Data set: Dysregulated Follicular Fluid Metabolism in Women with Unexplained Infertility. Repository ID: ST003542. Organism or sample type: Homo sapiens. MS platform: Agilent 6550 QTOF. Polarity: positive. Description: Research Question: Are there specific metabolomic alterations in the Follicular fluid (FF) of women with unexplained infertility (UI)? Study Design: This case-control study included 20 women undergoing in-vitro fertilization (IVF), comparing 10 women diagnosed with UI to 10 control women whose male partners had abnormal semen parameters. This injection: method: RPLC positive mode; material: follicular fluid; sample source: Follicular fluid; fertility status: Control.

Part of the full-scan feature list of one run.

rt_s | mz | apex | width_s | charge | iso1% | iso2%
497 | 442.2520 | 4.5e3 | 49 | - | - | -
497 | 285.2368 | 3.9e3 | 13 | - | - | -
497 | 485.2726 | 3.8e3 | 22 | - | - | -
497 | 353.2612 | 3.7e3 | 32 | - | - | -
497 | 293.2410 | 3.4e3 | 38 | - | - | -
497 | 425.2628 | 3.2e3 | 41 | - | - | -
500 | 510.3021 | 1.5e4 | 29 | - | - | -
500 | 489.3315 | 1.2e4 | 19 | 1 | 52 | -
500 | 397.1961 | 1.2e4 | 29 | - | - | -
500 | 515.2564 | 1.1e4 | 22 | - | - | -
500 | 383.3244 | 1.1e4 | 32 | - | - | -
500 | 524.3128 | 1.1e4 | 33 | 1 | 39 | -
500 | 286.3058 | 9.9e3 | 18 | - | - | -
500 | 512.4080 | 9.9e3 | 56 | - | - | -
500 | 467.3507 | 9.8e3 | 26 | - | - | -
500 | 458.3445 | 9.5e3 | 31 | 1 | 38 | -
500 | 175.1088 | 7.6e3 | 36 | - | - | -
500 | 508.2834 | 5.5e3 | 23 | - | - | -
500 | 409.2693 | 5.4e3 | 29 | - | - | -
500 | 299.2503 | 5.4e3 | 22 | - | - | -
500 | 364.3357 | 5.2e3 | 25 | - | - | -
500 | 350.3004 | 5.1e3 | 26 | - | - | -
500 | 466.3086 | 4.8e3 | 16 | - | - | -
500 | 612.2959 | 4.8e3 | 12 | - | - | -
500 | 368.3096 | 4.6e3 | 23 | - | - | -
500 | 444.3238 | 4.5e3 | 22 | - | - | -
500 | 513.2401 | 4.5e3 | 19 | - | - | -
500 | 193.1552 | 4.4e3 | 59 | - | - | -
500 | 319.2801 | 4.3e3 | 12 | - | - | -
500 | 439.3811 | 4.3e3 | 16 | - | - | -
500 | 307.2580 | 3.7e3 | 39 | - | - | -
500 | 583.3684 | 3.3e3 | 23 | - | - | -
500 | 365.3125 | 3.2e3 | 31 | - | - | -
500 | 207.1707 | 3.2e3 | 36 | - | - | -
500 | 453.3608 | 3.2e3 | 12 | - | - | -
503 | 429.2573 | 1.6e4 | 26 | - | - | -
503 | 442.3469 | 1.3e4 | 25 | - | - | -
503 | 417.3298 | 1.3e4 | 45 | 1 | 33 | -
503 | 386.3205 | 1.2e4 | 28 | - | - | -
503 | 524.2709 | 1.2e4 | 35 | 1 | 33 | -
